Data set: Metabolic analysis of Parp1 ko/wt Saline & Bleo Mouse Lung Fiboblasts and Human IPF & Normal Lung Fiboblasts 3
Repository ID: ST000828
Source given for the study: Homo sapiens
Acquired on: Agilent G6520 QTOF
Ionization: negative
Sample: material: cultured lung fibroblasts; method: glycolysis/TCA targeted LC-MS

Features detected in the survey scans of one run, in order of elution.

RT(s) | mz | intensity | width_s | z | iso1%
10 | 387.016 | 5.9e2 | 14 | - | -
13 | 593.982 | 8.1e2 | 9 | - | -
13 | 959.255 | 5.6e2 | 7 | - | -
15 | 150.931 | 1.0e3 | 10 | - | -
17 | 279.229 | 6.8e2 | 6 | - | -
17 | 345.085 | 6.7e2 | 34 | - | -
20 | 183.006 | 7.8e2 | 8 | - | -
25 | 187.096 | 7.4e2 | 14 | - | -
27 | 269.246 | 8.8e2 | 35 | - | -
27 | 223.018 | 8.6e2 | 17 | - | -
28 | 305.244 | 1.1e3 | 6 | - | -
28 | 357.931 | 9.9e2 | 28 | - | -
28 | 593.976 | 8.5e2 | 23 | - | -
28 | 242.178 | 7.4e2 | 22 | - | -
28 | 1092.127 | 6.1e2 | 5 | - | -
30 | 150.932 | 1.1e3 | 7 | - | -
30 | 116.072 | 6.2e2 | 41 | - | -
30 | 250.036 | 6.1e2 | 12 | - | -
31 | 1036.056 | 6.6e2 | 7 | - | -
31 | 316.060 | 6.5e2 | 27 | - | -
31 | 387.010 | 6.1e2 | 23 | - | -
31 | 709.937 | 6.0e2 | 11 | - | -
32 | 177.041 | 8.7e2 | 10 | - | -
36 | 856.986 | 1.3e3 | 14 | - | -
36 | 121.031 | 9.5e2 | 10 | - | -
36 | 211.065 | 5.8e2 | 9 | - | -
37 | 150.935 | 7.5e2 | 12 | - | -
37 | 279.230 | 6.5e2 | 14 | - | -
37 | 340.999 | 5.9e2 | 7 | - | -
38 | 235.178 | 9.5e2 | 30 | - | -
38 | 232.923 | 8.6e2 | 32 | - | -
38 | 171.101 | 7.6e2 | 38 | - | -
38 | 152.934 | 6.6e2 | 22 | - | -
38 | 135.893 | 5.7e2 | 71 | - | -
38 | 312.907 | 5.6e2 | 38 | - | -
40 | 271.084 | 6.8e2 | 18 | - | -
41 | 994.017 | 5.8e2 | 7 | - | -
42 | 174.992 | 1.0e3 | 6 | - | -
42 | 709.946 | 7.2e2 | 12 | - | -
43 | 603.954 | 7.5e2 | 13 | - | -
44 | 1036.067 | 6.4e2 | 7 | - | -
44 | 883.998 | 5.9e2 | 23 | - | -
45 | 1031.020 | 6.9e2 | 12 | - | -
46 | 250.039 | 6.4e2 | 24 | - | -
47 | 311.169 | 9.4e2 | 43 | - | -
48 | 121.034 | 1.1e3 | 11 | - | -
48 | 194.906 | 1.1e3 | 28 | - | -
48 | 199.170 | 6.5e2 | 28 | - | -
49 | 227.202 | 1.2e3 | 7 | - | -
49 | 176.987 | 1.2e3 | 36 | - | -
49 | 305.018 | 9.9e2 | 29 | - | -
49 | 197.059 | 5.8e2 | 11 | - | -
50 | 210.930 | 1.2e3 | 11 | - | -
51 | 242.174 | 8.2e2 | 9 | - | -
51 | 312.904 | 6.0e2 | 8 | - | -
52 | 151.049 | 7.3e2 | 12 | - | -
52 | 984.993 | 6.4e2 | 7 | - | -
54 | 449.096 | 6.6e2 | 64 | - | -
55 | 181.005 | 7.6e2 | 25 | - | -
55 | 305.249 | 7.5e2 | 30 | - | -
55 | 1034.992 | 7.5e2 | 46 | - | -
55 | 116.927 | 5.7e2 | 8 | - | -
56 | 174.990 | 8.9e2 | 70 | - | -
56 | 999.016 | 7.9e2 | 40 | - | -
56 | 262.061 | 6.8e2 | 45 | - | -
56 | 225.081 | 5.7e2 | 16 | - | -
57 | 235.181 | 8.2e2 | 26 | - | -
57 | 183.006 | 7.5e2 | 9 | - | -
58 | 152.931 | 6.5e2 | 20 | - | -
58 | 136.932 | 6.5e2 | 8 | - | -
59 | 199.169 | 6.5e2 | 9 | - | -
59 | 345.089 | 6.5e2 | 29 | - | -
60 | 253.216 | 1.2e3 | 27 | - | -
60 | 129.091 | 1.2e3 | 11 | - | -
60 | 305.247 | 7.7e2 | 29 | - | -
60 | 232.927 | 6.0e2 | 10 | - | -
61 | 417.072 | 1.1e3 | 37 | - | -
62 | 481.962 | 7.6e2 | 74 | - | -
62 | 242.178 | 6.2e2 | 13 | - | -
63 | 210.931 | 8.8e2 | 4 | - | -
63 | 113.020 | 8.1e2 | 15 | - | -
63 | 269.247 | 7.3e2 | 18 | - | -
64 | 258.918 | 1.2e3 | 11 | - | -
64 | 1008.004 | 1.1e3 | 65 | - | -
64 | 330.918 | 7.9e2 | 49 | - | -
64 | 130.088 | 7.0e2 | 38 | - | -
64 | 211.063 | 6.6e2 | 10 | - | -
64 | 345.008 | 6.4e2 | 18 | - | -
66 | 248.041 | 1.5e3 | 55 | - | -
67 | 232.923 | 8.4e2 | 24 | - | -
68 | 235.178 | 1.2e3 | 12 | - | -
68 | 158.080 | 6.1e2 | 38 | - | -
68 | 322.966 | 5.7e2 | 15 | - | -
69 | 347.009 | 8.9e2 | 20 | - | -
69 | 151.052 | 6.3e2 | 6 | - | -
69 | 1176.244 | 6.3e2 | 8 | - | -
70 | 284.264 | 1.2e3 | 8 | - | -
70 | 194.904 | 1.1e3 | 10 | - | -
70 | 138.018 | 8.2e2 | 13 | - | -
71 | 177.040 | 8.9e2 | 32 | - | -
71 | 209.069 | 7.4e2 | 51 | - | -
71 | 269.245 | 6.6e2 | 21 | - | -
72 | 129.090 | 9.0e2 | 44 | - | -
74 | 152.929 | 6.4e2 | 10 | - | -
74 | 130.084 | 6.0e2 | 11 | - | -
75 | 345.086 | 8.7e2 | 9 | - | -
76 | 227.200 | 1.5e3 | 39 | - | -
76 | 171.100 | 8.4e2 | 20 | - | -
77 | 978.978 | 1.2e3 | 46 | - | -
77 | 150.933 | 1.0e3 | 40 | - | -
78 | 709.939 | 7.3e2 | 23 | - | -
78 | 330.915 | 7.1e2 | 27 | - | -
78 | 271.156 | 5.7e2 | 16 | - | -
79 | 715.972 | 1.6e3 | 34 | - | -
79 | 183.003 | 8.1e2 | 42 | - | -
79 | 828.994 | 7.9e2 | 8 | - | -
79 | 387.009 | 7.8e2 | 24 | - | -
79 | 199.169 | 6.4e2 | 38 | - | -
79 | 116.927 | 5.6e2 | 23 | - | -
80 | 152.933 | 7.6e2 | 36 | - | -
82 | 263.054 | 1.3e3 | 18 | - | -
82 | 258.920 | 1.1e3 | 22 | - | -
82 | 332.916 | 5.7e2 | 26 | - | -
83 | 183.006 | 7.8e2 | 23 | - | -
83 | 345.086 | 7.4e2 | 10 | - | -
83 | 1080.004 | 5.7e2 | 27 | - | -
84 | 312.910 | 7.0e2 | 19 | - | -
84 | 298.997 | 6.9e2 | 12 | - | -
84 | 136.932 | 5.8e2 | 8 | - | -
85 | 316.061 | 8.2e2 | 29 | - | -
85 | 325.012 | 6.8e2 | 16 | - | -
87 | 269.242 | 9.0e2 | 10 | - | -
87 | 271.084 | 7.9e2 | 62 | - | -
89 | 263.051 | 1.2e3 | 17 | - | -
89 | 258.919 | 1.1e3 | 18 | - | -
89 | 194.908 | 1.0e3 | 16 | - | -
90 | 210.930 | 1.2e3 | 32 | - | -
90 | 232.924 | 8.5e2 | 20 | - | -
91 | 151.053 | 1.2e3 | 18 | - | -
91 | 796.020 | 8.5e2 | 54 | - | -
91 | 1034.987 | 8.4e2 | 27 | - | -
91 | 828.981 | 7.0e2 | 16 | - | -
91 | 858.974 | 6.4e2 | 34 | - | -
91 | 262.060 | 6.4e2 | 21 | - | -
92 | 121.034 | 1.4e3 | 23 | - | -
92 | 603.958 | 8.6e2 | 30 | - | -
92 | 884.004 | 8.2e2 | 55 | - | -
92 | 999.008 | 7.9e2 | 21 | - | -
92 | 305.246 | 7.1e2 | 28 | - | -
93 | 345.091 | 6.6e2 | 8 | - | -
94 | 469.942 | 5.9e2 | 26 | - | -
95 | 194.905 | 1.1e3 | 20 | - | -
95 | 299.002 | 8.1e2 | 14 | - | -
95 | 197.807 | 6.3e2 | 6 | - | -
97 | 311.168 | 9.5e2 | 57 | - | -
97 | 884.006 | 6.2e2 | 19 | - | -
98 | 316.062 | 5.6e2 | 21 | - | -
99 | 183.003 | 1.1e3 | 19 | - | -
99 | 725.532 | 6.9e2 | 13 | - | -
99 | 181.006 | 6.7e2 | 8 | - | -
99 | 828.988 | 6.4e2 | 19 | - | -
100 | 347.011 | 7.4e2 | 10 | - | -
100 | 211.066 | 5.9e2 | 27 | - | -
101 | 570.463 | 1.1e3 | 8 | 1 | 44
102 | 208.070 | 1.4e3 | 65 | - | -
102 | 999.019 | 8.5e2 | 23 | - | -
102 | 150.934 | 8.4e2 | 13 | - | -
102 | 417.322 | 7.1e2 | 7 | - | -
103 | 303.232 | 7.4e2 | 49 | - | -
103 | 671.265 | 7.4e2 | 9 | - | -
103 | 389.288 | 6.9e2 | 8 | - | -
103 | 225.079 | 6.6e2 | 20 | - | -
104 | 449.171 | 6.1e2 | 4 | - | -
104 | 347.004 | 6.0e2 | 9 | - | -
104 | 757.978 | 5.9e2 | 11 | - | -
107 | 232.923 | 5.7e2 | 8 | - | -
108 | 780.026 | 1.5e3 | 41 | - | -
108 | 305.020 | 1.4e3 | 29 | - | -
108 | 274.051 | 1.2e3 | 74 | - | -
108 | 195.809 | 8.1e2 | 10 | - | -
108 | 897.010 | 8.0e2 | 13 | - | -
108 | 935.964 | 7.6e2 | 16 | - | -
108 | 975.997 | 6.0e2 | 10 | - | -
108 | 910.001 | 5.9e2 | 21 | - | -
108 | 197.061 | 5.7e2 | 13 | - | -
109 | 263.054 | 9.5e2 | 11 | - | -
109 | 197.809 | 8.3e2 | 6 | - | -
109 | 210.929 | 7.9e2 | 8 | - | -
109 | 339.029 | 5.7e2 | 16 | - | -
110 | 263.093 | 7.9e2 | 7 | - | -
110 | 793.536 | 7.4e2 | 10 | - | -
110 | 387.020 | 6.1e2 | 30 | - | -
111 | 197.806 | 8.3e2 | 17 | - | -
111 | 764.527 | 5.6e2 | 8 | - | -
112 | 1031.012 | 1.4e3 | 39 | - | -
112 | 556.320 | 1.2e3 | 31 | - | -
112 | 882.020 | 6.7e2 | 34 | - | -
112 | 581.364 | 5.8e2 | 18 | - | -
112 | 489.287 | 5.8e2 | 13 | - | -
113 | 785.975 | 1.4e3 | 12 | - | -
